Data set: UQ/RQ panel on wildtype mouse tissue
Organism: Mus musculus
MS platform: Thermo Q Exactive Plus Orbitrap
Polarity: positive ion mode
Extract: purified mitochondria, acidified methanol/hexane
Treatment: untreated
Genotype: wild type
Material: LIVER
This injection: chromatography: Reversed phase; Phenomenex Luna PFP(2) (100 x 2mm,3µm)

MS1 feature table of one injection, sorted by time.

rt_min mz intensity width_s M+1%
0.87 792.442 6.6e4 5 -
0.87 902.591 3.8e4 3 -
0.87 692.533 2.2e4 1 -
0.87 799.541 2.1e4 3 -
0.87 601.335 4.1e4 9 -
0.87 877.560 2.7e4 8 -
0.87 880.597 2.5e4 3 -
0.89 789.461 3.5e4 1 -
0.89 874.493 2.5e4 2 -
0.89 738.520 2.4e4 3 -
0.89 886.553 2.3e4 10 -
0.89 610.183 2.2e4 38 -
0.89 870.490 1.9e4 2 64
0.90 860.547 2.5e4 2 -
0.90 692.528 2.4e4 3 -
0.90 834.591 2.1e4 2 -
0.90 957.532 1.9e4 27 -
0.91 890.598 2.3e4 3 -
0.91 882.516 2.4e4 2 -
0.92 872.711 2.1e4 4 -
0.92 902.585 3.6e4 1 -
0.93 600.506 2.6e4 9 -
0.93 685.397 1.9e4 1 -
0.94 752.542 4.6e4 3 -
0.95 820.592 4.8e4 5 37
0.95 854.571 4.5e4 21 47
0.95 858.515 4.1e4 4 -
0.95 842.482 2.0e4 6 -
0.95 792.438 5.6e4 11 -
0.96 877.556 2.4e4 1 -
0.96 882.462 2.0e4 1 -
0.96 769.333 4.7e4 3 -
0.97 907.625 2.6e4 3 -
0.97 870.472 2.4e4 2 -
0.97 809.609 5.9e4 15 -
0.97 778.546 3.0e4 5 -
0.97 738.519 2.2e4 19 -
0.97 902.592 3.4e4 2 -
0.98 810.609 8.1e4 56 -
0.98 902.578 3.9e4 6 -
0.98 833.246 2.2e4 212 -
0.98 874.498 2.2e4 6 -
0.98 792.862 1.8e4 1 -
0.98 758.233 2.9e4 10 -
0.98 788.623 2.6e4 7 -
0.99 892.483 2.7e4 2 -
0.99 860.528 2.2e4 7 -
0.99 878.575 2.7e4 3 53
1.00 890.463 2.0e4 2 -
1.00 769.333 5.4e4 5 -
1.00 800.033 1.8e4 5 -
1.00 692.524 2.5e4 19 -
1.00 864.466 2.0e4 2 -
1.01 773.585 2.0e4 6 -
1.01 874.485 2.3e4 1 -
1.01 877.557 2.3e4 1 -
1.01 758.222 2.8e4 11 -
1.01 869.476 4.7e4 68 -
1.01 722.508 3.9e4 5 45
1.02 686.203 2.4e4 183 -
1.02 841.550 2.1e4 15 -
1.02 769.013 1.8e4 3 -
1.02 822.469 6.7e4 69 56
1.02 892.475 2.6e4 9 -
1.02 792.860 2.1e4 1 -
1.02 763.458 2.4e4 2 -
1.02 600.496 2.1e4 1 -
1.03 858.479 3.6e4 4 -
1.03 874.495 2.3e4 2 -
1.04 679.480 1.9e4 4 -
1.04 931.522 2.6e4 1 -
1.05 678.476 4.2e4 5 -
1.05 874.483 2.6e4 3 -
1.05 788.028 2.6e4 12 -
1.05 866.479 1.9e4 20 -
1.05 907.624 2.9e4 4 -
1.05 878.573 2.2e4 6 -
1.05 832.254 2.2e4 2 -
1.05 882.449 1.9e4 1 -
1.06 931.512 2.5e4 2 -
1.06 902.765 2.1e4 7 -
1.06 763.470 2.0e4 18 -
1.06 890.585 2.0e4 9 -
1.06 902.577 4.1e4 2 -
1.06 858.513 3.6e4 1 -
1.06 623.304 1.8e4 2 -
1.07 601.513 3.4e4 2 -
1.07 778.555 2.9e4 4 -
1.07 623.503 2.4e4 39 -
1.07 618.354 2.1e4 2 -
1.07 634.453 4.1e4 5 -
1.07 902.591 3.5e4 1 53
1.07 778.545 2.8e4 1 -
1.07 868.478 7.9e4 70 -
1.07 834.595 2.3e4 10 -
1.08 809.609 5.5e4 2 -
1.08 834.625 2.8e4 1 -
1.08 860.534 1.8e4 1 -
1.09 721.551 2.4e4 34 -
1.09 769.183 2.2e4 2 -
1.09 858.478 3.3e4 2 -
1.09 826.485 1.8e4 20 -
1.09 902.581 3.6e4 4 -
1.09 831.517 2.7e4 1 -
1.09 825.468 2.2e4 3 -
1.09 890.609 2.0e4 1 -
1.10 874.497 2.2e4 1 -
1.10 834.592 2.0e4 9 -
1.11 870.486 2.2e4 3 -
1.11 863.476 1.9e4 5 -
1.11 792.312 1.9e4 1 -
1.11 866.470 1.9e4 2 -
1.11 809.583 6.1e4 2 -
1.11 874.481 2.5e4 2 -
1.11 877.552 2.2e4 4 -
1.11 768.932 3.4e4 55 -
1.11 758.233 3.0e4 5 -
1.11 943.486 2.1e4 10 -
1.12 768.787 6.3e4 2 -
1.12 601.514 3.7e4 1 -
1.12 788.022 2.8e4 10 -
1.12 870.473 2.5e4 4 -
1.12 620.434 2.0e4 2 -
1.12 747.574 2.9e4 15 -
1.13 907.593 2.8e4 1 -
1.13 874.494 2.3e4 3 -
1.13 860.525 2.3e4 2 -
1.13 902.576 3.5e4 2 -
1.14 809.610 6.2e4 2 -
1.14 792.431 3.9e4 14 28
1.14 885.548 4.8e4 76 -
1.15 875.509 2.0e4 34 -
1.15 876.546 4.9e4 12 49
1.15 858.484 3.3e4 2 -
1.15 778.553 3.1e4 9 -
1.16 778.545 2.9e4 4 -
1.16 861.555 2.0e4 1 -
1.16 930.612 1.9e4 5 -
1.16 722.513 1.9e4 2 -
1.16 799.536 1.8e4 13 -
1.16 858.513 4.2e4 2 -
1.16 770.443 2.9e4 2 -
1.17 658.510 5.0e4 6 -
1.17 902.590 3.4e4 3 -
1.17 931.516 2.4e4 3 68
1.18 702.539 3.8e4 6 45
1.18 890.458 2.1e4 10 -
1.18 616.454 1.9e4 4 -
1.19 902.578 3.4e4 2 -
1.19 769.185 2.1e4 1 -
1.19 874.484 2.5e4 5 -
1.19 866.477 1.9e4 10 -
1.20 820.581 2.5e4 1 -
1.20 886.549 2.3e4 29 -
1.20 931.521 2.1e4 1 -
1.20 860.524 2.2e4 2 -
1.20 890.585 2.1e4 3 -
1.21 907.625 2.8e4 3 -
1.21 770.442 2.9e4 4 -
1.21 763.469 2.4e4 4 -
1.21 614.483 7.8e4 5 33
1.21 721.551 2.5e4 22 -
1.21 903.580 1.9e4 37 -
1.22 788.516 2.3e4 9 -
1.22 892.481 2.2e4 12 68
1.22 769.333 6.2e4 8 -
1.22 831.529 2.6e4 3 -
1.22 659.515 2.0e4 6 -
1.22 860.525 2.0e4 2 -
1.22 890.459 1.9e4 2 -
1.23 943.486 2.0e4 3 -
1.24 846.482 2.1e4 7 -
1.24 787.519 1.9e4 2 -
1.24 874.496 2.2e4 2 -
1.24 876.544 4.0e4 23 53
1.24 858.480 3.6e4 2 -
1.25 832.248 2.8e4 37 -
1.25 931.511 2.7e4 2 -
1.25 763.460 2.4e4 8 -
1.25 874.479 2.2e4 3 -
1.25 870.489 2.5e4 2 -
1.25 769.184 2.2e4 1 -
1.25 856.528 5.6e4 75 -
1.25 848.635 2.9e4 3 42
1.26 828.542 4.1e4 65 -
1.26 877.563 2.4e4 1 -
1.26 902.578 3.5e4 4 -
1.27 769.333 6.2e4 1 -
1.27 758.224 2.7e4 8 -
1.27 839.530 2.1e4 38 -
1.27 928.762 3.2e4 1 -
1.27 788.622 2.6e4 18 -
1.28 831.528 2.4e4 1 -
1.28 830.528 5.5e4 11 -
1.29 907.625 3.3e4 5 -
1.29 874.488 2.9e4 1 -
1.29 665.464 2.6e4 5 -
1.29 878.587 2.4e4 3 -
1.29 863.477 2.2e4 10 -
1.29 884.535 4.2e4 67 -
1.30 928.757 3.5e4 1 -
1.30 788.640 2.6e4 3 -
1.30 943.488 1.8e4 12 -
1.30 813.520 7.6e4 90 -
1.30 778.547 3.1e4 4 -
1.30 824.482 2.4e4 2 -
1.30 931.524 2.2e4 6 -
1.30 890.460 2.0e4 2 -
1.30 601.519 4.9e4 171 -
1.30 758.236 3.2e4 7 -
1.30 870.489 2.1e4 2 -
1.31 854.569 3.4e4 6 -
1.31 768.100 2.1e4 56 -
1.31 769.440 6.7e4 36 -
1.31 858.515 4.7e4 17 -
1.31 902.591 3.3e4 2 -
1.31 846.479 2.3e4 5 -
1.32 600.499 2.0e4 11 -
1.32 761.584 4.1e4 5 -
1.32 878.584 2.4e4 2 -
1.33 834.590 2.2e4 12 -
1.33 769.334 6.5e4 12 -
1.33 877.554 2.1e4 8 -
1.33 787.522 2.0e4 2 116
1.33 857.529 3.5e4 67 -
1.33 874.484 2.8e4 5 -
1.34 840.543 3.6e4 43 -
1.34 890.599 2.8e4 7 -
1.34 907.622 3.4e4 7 -
1.34 665.464 2.7e4 38 -
1.35 778.561 2.8e4 1 -
1.35 788.515 2.5e4 21 -
1.35 769.184 2.3e4 2 -
1.35 907.631 2.9e4 1 -
1.35 788.640 2.4e4 4 -
1.35 788.021 2.2e4 1 -
1.36 890.588 2.3e4 1 -
1.36 878.565 1.9e4 2 -
1.36 788.621 2.3e4 1 56
1.36 880.586 1.8e4 3 -
1.36 831.537 2.8e4 10 -
1.36 692.525 1.9e4 16 49
1.37 758.223 2.7e4 5 -
1.37 763.466 2.4e4 4 -
1.37 829.540 2.1e4 21 -
1.38 854.571 3.2e4 4 -
1.38 878.578 2.1e4 3 -
1.38 902.579 3.4e4 5 -
1.38 788.623 2.1e4 2 -
1.38 809.610 6.3e4 25 -
1.38 890.594 2.5e4 2 -
1.39 769.270 5.5e4 56 -
1.39 830.537 4.8e4 4 -
1.39 931.525 2.6e4 2 -
1.39 928.781 3.7e4 12 -
1.40 769.184 2.2e4 3 -
1.41 778.554 3.0e4 11 -
1.41 874.492 3.0e4 6 -
1.41 820.584 3.0e4 2 -
1.41 770.456 2.6e4 1 -
1.41 788.024 2.9e4 4 -
1.41 870.470 2.5e4 7 -
1.42 854.573 3.2e4 4 -
1.42 770.441 2.9e4 9 -
1.42 890.603 2.7e4 3 -
1.42 758.223 2.6e4 3 -
1.42 860.524 2.0e4 6 -
1.42 932.534 2.0e4 6 -
1.43 768.181 4.4e4 59 -
1.44 839.530 1.8e4 12 -
1.44 820.585 2.3e4 1 -
1.45 907.625 3.2e4 2 -
1.45 785.578 2.0e4 7 -
1.45 787.522 2.5e4 4 -
1.46 758.232 2.8e4 9 -
1.46 931.536 2.0e4 1 -
1.47 862.659 3.5e4 3 -
1.47 870.487 2.1e4 1 -
1.47 784.574 6.0e4 2 -
1.47 769.184 2.1e4 1 -
1.47 880.591 1.9e4 10 -
1.47 788.027 2.6e4 3 -
1.47 788.623 2.3e4 6 -
1.48 902.580 3.2e4 11 -
1.48 870.470 2.6e4 3 -
1.48 931.517 2.0e4 1 -
1.48 874.495 2.8e4 6 -
1.49 931.538 2.1e4 2 78
1.49 942.485 2.2e4 9 -
1.49 787.523 2.0e4 1 -
1.49 864.483 1.9e4 6 -
1.49 820.592 2.5e4 4 -
1.50 878.587 2.1e4 3 -
1.50 831.551 2.7e4 9 -
1.51 928.761 2.9e4 3 -
1.51 753.562 2.1e4 24 -
1.51 900.750 1.8e4 87 -
1.51 778.564 3.1e4 1 -
1.51 797.584 3.0e4 47 41
1.51 788.640 2.3e4 1 -
1.52 769.334 6.1e4 15 -
1.52 854.571 3.2e4 10 -
1.53 600.499 1.9e4 10 -
1.53 769.184 2.2e4 1 -
1.53 928.781 3.5e4 9 -
1.53 931.516 2.3e4 1 -
1.54 778.558 3.0e4 8 -
1.54 861.552 2.0e4 3 -
1.54 784.590 7.0e4 11 -
1.55 874.482 2.3e4 2 -
1.56 774.592 5.9e4 3 39
1.56 858.516 4.2e4 8 -
1.56 878.586 2.1e4 1 -
1.56 830.543 5.1e4 9 -
1.56 931.527 2.4e4 2 -
1.57 928.759 3.2e4 1 -
1.57 874.497 2.1e4 2 -
1.57 788.621 2.1e4 4 -
1.57 860.525 2.1e4 6 -
1.57 878.569 2.1e4 3 -
1.58 820.589 2.5e4 9 -
1.58 832.250 2.3e4 58 -
1.58 753.562 2.0e4 2 -
1.59 870.489 2.1e4 7 -
1.59 902.594 2.8e4 4 -
1.60 870.472 2.1e4 2 -
1.60 830.549 4.5e4 2 -
1.60 876.555 3.5e4 2 -
1.60 828.543 3.4e4 1 -
1.60 788.639 2.6e4 4 -
1.60 874.483 2.0e4 3 -
1.61 876.544 3.0e4 2 -
1.61 863.476 1.8e4 8 -
1.62 758.237 2.8e4 3 -
1.63 886.554 1.8e4 2 -
1.64 929.781 2.0e4 22 -
1.65 758.223 2.9e4 8 -
1.65 809.610 6.2e4 2 -
1.66 902.577 2.9e4 3 -
1.66 792.428 1.8e4 5 -
1.67 870.489 1.9e4 8 -
1.67 928.762 3.1e4 2 -
1.67 839.529 1.9e4 13 -
1.68 886.548 1.9e4 7 -
1.68 686.543 7.4e4 3 41
1.68 784.593 6.5e4 3 -
1.68 809.614 5.6e4 2 -
1.68 860.526 2.4e4 5 -
1.68 770.440 2.4e4 4 -
1.68 778.559 3.3e4 6 -
1.69 878.588 2.0e4 2 -
1.69 842.487 2.0e4 39 -
1.70 838.524 4.0e4 80 -
1.70 858.515 3.9e4 3 -
1.70 730.546 3.0e4 1 -
1.70 758.235 2.6e4 3 -
1.71 928.761 3.1e4 2 -
1.71 902.596 2.4e4 1 -
1.72 759.223 2.4e4 31 -
1.72 768.786 4.6e4 7 -
1.72 820.585 2.5e4 4 -
1.73 877.558 2.3e4 17 -
1.73 928.770 3.2e4 6 -
1.74 768.930 2.9e4 7 -
1.74 878.553 1.8e4 2 -
1.74 769.331 2.6e4 1 -
1.74 927.518 2.1e4 15 -
1.75 758.234 2.9e4 2 -
1.75 931.520 2.2e4 3 -
1.75 763.458 3.7e4 10 -
1.75 826.466 2.3e4 9 -
1.75 853.514 6.0e4 66 -
1.75 920.488 2.1e4 6 -
1.76 902.596 2.4e4 7 -
1.76 725.519 2.1e4 4 -
1.76 600.500 1.8e4 8 -
1.76 824.476 3.5e4 20 -
1.76 784.574 6.1e4 1 -
1.76 787.523 2.7e4 6 -
1.76 875.503 2.2e4 7 -
1.76 877.557 1.9e4 1 -
1.77 828.524 3.7e4 3 -
1.77 825.473 3.1e4 17 -
1.77 860.525 2.3e4 3 -
1.78 787.500 2.6e4 2 -
1.78 874.485 3.1e4 11 -
1.79 844.485 1.9e4 14 -
1.79 703.515 1.9e4 3 68
1.79 831.560 3.1e4 11 -
1.79 942.485 2.5e4 33 83
1.79 769.332 4.3e4 1 -
1.79 831.565 2.8e4 6 -
1.79 870.474 2.1e4 1 -
1.79 834.242 1.9e4 38 -
1.80 809.584 5.7e4 8 -
1.80 875.497 1.9e4 2 -
1.80 784.574 6.1e4 1 -
1.80 788.023 3.0e4 11 -
1.80 840.544 2.7e4 20 -
1.81 829.528 2.0e4 10 -
